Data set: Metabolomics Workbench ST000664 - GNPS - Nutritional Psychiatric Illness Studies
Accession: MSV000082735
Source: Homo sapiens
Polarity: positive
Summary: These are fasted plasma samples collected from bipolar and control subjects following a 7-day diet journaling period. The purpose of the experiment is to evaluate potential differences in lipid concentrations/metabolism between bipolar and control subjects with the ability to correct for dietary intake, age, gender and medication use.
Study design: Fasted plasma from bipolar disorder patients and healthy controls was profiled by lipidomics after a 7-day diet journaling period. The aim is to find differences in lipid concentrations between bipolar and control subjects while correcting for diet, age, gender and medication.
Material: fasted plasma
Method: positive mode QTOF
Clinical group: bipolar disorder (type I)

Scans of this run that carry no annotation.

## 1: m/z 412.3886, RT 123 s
strong (>30%): 217.017 412.392 59.063 218.024 100.113 232.979
medium (5-30%): 395.315 352.040 293.004 100.122 83.088 293.020 395.226 146.882 352.059 311.014 150.039
weak (<5%): 292.988 250.995 218.162 149.018 140.075

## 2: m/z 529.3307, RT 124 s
strong (>30%): 529.329
medium (5-30%): 492.357 104.107 335.210 162.950 217.020 335.115 492.265 489.235
weak (<5%): 499.804 492.336 335.233 335.137 289.159 527.691 527.639 473.110 469.268 445.182 184.073 240.103

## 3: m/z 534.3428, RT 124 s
strong (>30%): 534.345 475.269
medium (5-30%): 474.268
weak (<5%): 146.986 104.105 517.382 256.969 104.113 475.224 329.296 105.109 105.120

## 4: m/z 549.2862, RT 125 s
strong (>30%): 490.237 184.073 104.108 531.362 489.238
medium (5-30%): 59.064 489.326 185.077 184.090 195.040 445.328 531.391 429.009 493.285 547.588 105.109 547.532 547.550 547.611
weak (<5%): 355.286 87.099

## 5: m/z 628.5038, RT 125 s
strong (>30%): 628.497 295.228
medium (5-30%): 593.483 611.489 277.213 575.463 415.251 611.459
weak (<5%): 279.233 557.458 570.371 171.100 133.085 568.280 511.345 317.263 177.115 479.368 59.063 524.192 313.241 427.366

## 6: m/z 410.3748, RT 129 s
strong (>30%): 410.376 59.063 149.024
medium (5-30%): 393.224
weak (<5%): 369.216 279.164 261.152 167.033 393.318 352.323 113.132 115.076 375.292 335.280 71.090 121.038 57.072

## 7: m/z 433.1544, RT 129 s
strong (>30%): 433.154 377.090
medium (5-30%): 321.030 335.176 223.052 279.115 271.205 215.143 244.997
weak (<5%): 147.117 147.021 159.081 57.072 243.177 213.165 193.040 241.064 205.041 151.017 163.013 129.010 197.133

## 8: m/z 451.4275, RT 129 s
strong (>30%): 434.157 352.322
medium (5-30%): 451.425 100.113 378.099 335.297
weak (<5%): 245.003 59.063 147.115 148.123 322.032 433.374 321.032

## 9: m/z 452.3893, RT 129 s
strong (>30%): 452.391 435.163 417.336 239.148 353.323 435.356 399.321
medium (5-30%): 389.341 381.314 434.345 258.275 89.061 435.380 352.323 435.303 133.084 100.113 371.336 336.300
weak (<5%): 399.345 336.322 179.113

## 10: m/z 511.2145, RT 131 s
strong (>30%): 455.136
medium (5-30%): 184.073 493.353 390.968 185.076 104.107
weak (<5%): 492.340 328.294 125.002 509.563

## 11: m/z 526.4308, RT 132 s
strong (>30%): 526.431 509.403
medium (5-30%): 184.074 327.202 185.078 133.086 509.188
weak (<5%): 186.079 177.112 89.060 453.131 125.000 183.209 86.098 71.089 453.103 223.048 239.156 57.072 524.742 473.357 271.271

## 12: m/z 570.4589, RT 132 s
strong (>30%): 570.459
medium (5-30%): 371.225 511.196 455.136 553.423 133.085
weak (<5%): 553.449 89.063 511.220 177.118 553.476 512.217 510.313 456.151 459.048 428.993 283.181 184.076 327.207 376.230 221.153 552.437

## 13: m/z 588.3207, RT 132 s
strong (>30%): 588.321 433.153
medium (5-30%): 100.113 377.093
weak (<5%): 489.215 83.087 321.032 244.997 586.445 532.249

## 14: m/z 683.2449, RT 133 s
strong (>30%): 195.036 683.247
medium (5-30%): 116.969

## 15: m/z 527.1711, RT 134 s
strong (>30%): 527.174
medium (5-30%): 510.405 184.073 471.104
weak (<5%): 327.194 328.216 187.079 471.129 184.084 195.043 186.075 59.064 133.078 185.082 186.097 347.147 328.193 299.256 89.063 186.069 510.175 509.398

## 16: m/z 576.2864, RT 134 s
strong (>30%): 576.281 433.153
medium (5-30%): 88.077 377.093
weak (<5%): 321.034 520.229 489.217 244.994 574.422 489.243 558.455 479.401

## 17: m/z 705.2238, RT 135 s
strong (>30%): 705.227 511.201 217.019
medium (5-30%): 455.136
weak (<5%): 649.177 645.348

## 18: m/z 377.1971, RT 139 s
strong (>30%): 377.200 256.965 295.196
medium (5-30%): 317.187 342.301 196.914 274.979 304.896 147.018 195.037 313.208
weak (<5%): 321.044 116.970 98.972 57.073 317.211 241.070 317.019 67.054

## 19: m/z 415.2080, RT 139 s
strong (>30%): 295.195
medium (5-30%): 355.219 415.209 313.206
weak (<5%): 296.198 373.224

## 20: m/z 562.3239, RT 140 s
strong (>30%): 562.327
medium (5-30%): 503.252 527.410 545.417
weak (<5%): 162.959 502.325 306.005 502.072 502.227 368.253 520.331 503.229 441.213 341.297 502.274 481.417 383.300 368.261 86.097 545.307 504.191

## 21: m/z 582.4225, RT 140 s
strong (>30%): 524.373 184.074
medium (5-30%): 582.428
weak (<5%): 529.435 547.421 506.357 565.437

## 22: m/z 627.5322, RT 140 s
strong (>30%): 627.524
medium (5-30%): 610.485 59.063 433.341
weak (<5%): 567.423 586.441 507.370 592.453 569.401 433.036 310.945

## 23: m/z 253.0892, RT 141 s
strong (>30%): 195.037 116.968 59.063
medium (5-30%): 253.090 134.979
weak (<5%): 114.952 88.937 152.989

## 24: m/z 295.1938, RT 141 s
strong (>30%): 295.193
medium (5-30%): 195.034 237.082 116.968 196.040
weak (<5%): 117.973 134.977 56.967 225.118 193.130 71.956 201.049 88.938 114.954 277.215 204.106 110.977 221.118 205.082 195.138

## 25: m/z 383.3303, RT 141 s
strong (>30%): 383.331
medium (5-30%): 301.209
weak (<5%): 81.072 213.156 121.098 107.051 175.114 104.996 211.153 187.150 322.977 157.098 95.085 123.119 59.062 157.108 143.087

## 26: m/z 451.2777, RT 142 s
strong (>30%): 59.063 390.976 352.324 116.970 415.365
medium (5-30%): 433.355 352.310 335.289 100.108 355.210 295.187

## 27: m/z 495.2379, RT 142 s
strong (>30%): 239.001 495.238 217.017
medium (5-30%): 301.075 377.211 179.142 301.194 195.034 59.064 301.140 217.033
weak (<5%): 301.224 290.926 161.128 239.027 197.155 435.261

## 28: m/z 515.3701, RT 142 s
strong (>30%): 515.373
medium (5-30%): 265.179 411.185 498.408 455.173 273.187 217.020 247.163 462.400 291.182 411.160 321.235 351.180 480.422
weak (<5%): 273.169 235.130

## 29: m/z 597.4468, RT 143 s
strong (>30%): 597.449
medium (5-30%): 579.500 561.489
weak (<5%): 562.496 543.483 544.476 415.361 493.177 498.277 419.356 279.230 477.266 407.390 401.326 579.425 537.218 402.177 595.597 561.438 195.041 537.164 497.281

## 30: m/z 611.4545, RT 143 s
strong (>30%): 594.477 576.467 551.433 295.195 524.374 558.455 611.452
medium (5-30%): 576.492 404.357 551.457 491.224 280.239 356.073 279.230 355.226 313.230 313.211 184.076 277.214 295.227 489.211 551.284

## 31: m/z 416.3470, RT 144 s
strong (>30%): 296.198 399.252
medium (5-30%): 356.214 295.195 296.230 59.063 356.232 295.185 381.333 399.355 297.198 399.317 399.218 399.233 129.051
weak (<5%): 416.348 399.303 83.086 313.198 297.278 100.111 71.086

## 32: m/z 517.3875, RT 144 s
strong (>30%): 517.386 461.190
medium (5-30%): 237.147 217.020 353.191 321.237 405.112 458.261
weak (<5%): 239.156 500.394 301.209 303.225 59.076 375.005 223.056

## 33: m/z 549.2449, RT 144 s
strong (>30%): 489.223 490.299 355.288 184.076 232.982 489.281
medium (5-30%): 490.269 489.320 195.038 184.093 250.992 506.356 447.282 427.029 490.207 59.065 489.246 104.107 293.006
weak (<5%): 507.238 377.093

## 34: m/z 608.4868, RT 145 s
strong (>30%): 573.449 591.468 608.484 184.073 419.370
medium (5-30%): 548.293 550.380 555.425 545.450 591.337 279.235 104.107 537.430 195.037 217.024 548.364 527.449 445.243 125.002 429.331 571.599 313.240

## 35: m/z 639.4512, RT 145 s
strong (>30%): 524.371 639.454
medium (5-30%): 184.074
weak (<5%): 579.357 506.358 433.158 622.315 617.476 545.809

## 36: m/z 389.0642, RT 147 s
strong (>30%): 195.036
medium (5-30%): 116.968 371.054 389.068
weak (<5%): 134.978

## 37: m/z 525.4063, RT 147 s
strong (>30%): 184.074 507.363 185.076
medium (5-30%): 104.108 125.000 105.111 342.309 523.696
weak (<5%): 86.097 448.290 258.111 166.062

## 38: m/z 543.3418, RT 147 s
strong (>30%): 543.345
medium (5-30%): 506.362 104.107 513.814
weak (<5%): 341.309 459.220 506.291 162.944 184.078 240.096 483.204 447.213 395.185 507.376 503.234 86.098 447.231 316.961 524.370 477.246 447.295 242.909

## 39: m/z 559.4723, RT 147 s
strong (>30%): 559.476
medium (5-30%): 542.446 541.454
weak (<5%): 59.062 506.448 261.210 524.424 195.035 542.428 365.140 489.397 541.440 499.225 226.181 461.365 403.368 209.154 226.197 505.461 488.419 81.072 285.242

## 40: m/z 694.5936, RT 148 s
strong (>30%): 694.600 579.532
medium (5-30%): 634.444 100.113 411.047 217.017
weak (<5%): 184.073 525.365 634.470 218.022 407.259 524.347 412.042 559.476 83.086 595.497 526.380 195.039 524.386 253.254 676.442 656.426

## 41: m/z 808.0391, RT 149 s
strong (>30%): 546.354 487.281
medium (5-30%): 808.036 547.354
weak (<5%): 524.371 104.109

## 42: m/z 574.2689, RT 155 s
strong (>30%): 515.236
medium (5-30%): 516.229 217.020 515.301 556.432 232.983 195.036 380.289 514.303 100.115 492.340 557.436 196.040 515.352 125.098 556.457 222.148
weak (<5%): 539.353 116.967 232.994 385.311 193.137

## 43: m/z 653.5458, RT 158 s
strong (>30%): 653.544
medium (5-30%): 637.304 581.241 59.062
weak (<5%): 525.186 371.220 595.489 88.077 459.332 593.474 393.087 337.024 459.218 184.071 217.021 636.300 595.454 525.211 371.245 577.480 459.248 459.350

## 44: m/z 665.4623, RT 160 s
strong (>30%): 471.350 637.309 638.314 184.075 100.113 659.293 603.434
medium (5-30%): 581.236 217.011 637.276 446.179 639.305 447.155 659.253 322.213 561.238 605.483 638.286 605.262 471.381 605.400 561.182

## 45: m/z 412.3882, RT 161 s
strong (>30%): 412.391 59.062 218.021 217.015 100.114
medium (5-30%): 293.003 232.982 352.040 395.293 377.355 395.422 100.123 334.196
weak (<5%): 148.885 55.061 293.028 227.180

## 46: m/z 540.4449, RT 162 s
strong (>30%): 540.448 505.432 523.430 327.199
medium (5-30%): 480.201 469.405 133.084 177.115 487.439 89.060
weak (<5%): 195.034 329.312 186.084 327.227 237.175 57.072 522.427 283.267 487.422 237.185 97.103 135.120

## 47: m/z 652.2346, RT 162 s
strong (>30%): 184.072 635.273 637.309 321.218 581.241 635.508
medium (5-30%): 637.322 635.301 635.406 579.230 563.302 185.086 635.316

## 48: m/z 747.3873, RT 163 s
strong (>30%): 747.395 111.092
medium (5-30%): 548.349 659.322 656.788 656.760 660.299 581.260
weak (<5%): 687.340 657.302 431.084 195.031 656.284 637.322

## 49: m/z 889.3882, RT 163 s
strong (>30%): 253.089 195.036
medium (5-30%): 889.389 695.357 59.062

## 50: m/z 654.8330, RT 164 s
strong (>30%): 637.306 638.311 581.244
medium (5-30%): 582.248 525.182 337.026 393.088 526.183
weak (<5%): 469.118

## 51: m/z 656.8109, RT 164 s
strong (>30%): 639.314 637.305 583.250
medium (5-30%): 581.246 640.316 582.249 527.192 656.813 584.250 654.334 638.316 525.183
weak (<5%): 526.186 337.024 395.098 393.087 394.092

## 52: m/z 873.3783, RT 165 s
strong (>30%): 237.084
medium (5-30%): 195.037
weak (<5%): 116.969 813.175

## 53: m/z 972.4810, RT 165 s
strong (>30%): 637.308
medium (5-30%): 654.332 581.241 972.487
weak (<5%): 638.309 525.181

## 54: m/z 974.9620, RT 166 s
strong (>30%): 637.307 659.288 974.967
medium (5-30%): 581.247 654.335 638.307 639.312
weak (<5%): 640.324 660.292 582.240

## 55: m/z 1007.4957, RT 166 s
strong (>30%): 724.379 637.306 619.493
medium (5-30%): 947.493 695.367 947.520 581.250 1007.509 581.232 659.293 795.524 682.362 354.328 945.415 945.525 619.521 661.289 88.077 813.528 737.274 619.461 371.269

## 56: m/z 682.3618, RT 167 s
strong (>30%): 682.364
medium (5-30%): 637.308 581.245
weak (<5%): 525.182 622.339 665.464 680.187 393.089 469.134

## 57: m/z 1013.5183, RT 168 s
strong (>30%): 637.305 736.413
medium (5-30%): 581.245 1013.505 893.247 654.334 377.324 695.357 659.274 951.432 951.347 376.331 736.464 893.292 819.341 953.361 659.305 195.035 953.505 100.113 376.310
weak (<5%): 953.456

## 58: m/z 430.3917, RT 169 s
strong (>30%): 311.296 430.389
medium (5-30%): 310.212 309.210 370.237
weak (<5%): 367.363 296.204 372.057 395.348 59.063 100.114 372.078

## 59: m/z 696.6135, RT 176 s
strong (>30%): 696.617 636.459
medium (5-30%): 100.112 581.541 59.062
weak (<5%): 355.218 309.284 636.343 664.468 356.220 281.245 317.270 579.531 636.366 658.457 599.499 635.458 184.071 581.244 664.445 637.324 679.554

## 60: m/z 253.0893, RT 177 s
strong (>30%): 195.036 116.968 59.063
medium (5-30%): 253.091 134.978
weak (<5%): 114.951 88.937 152.988
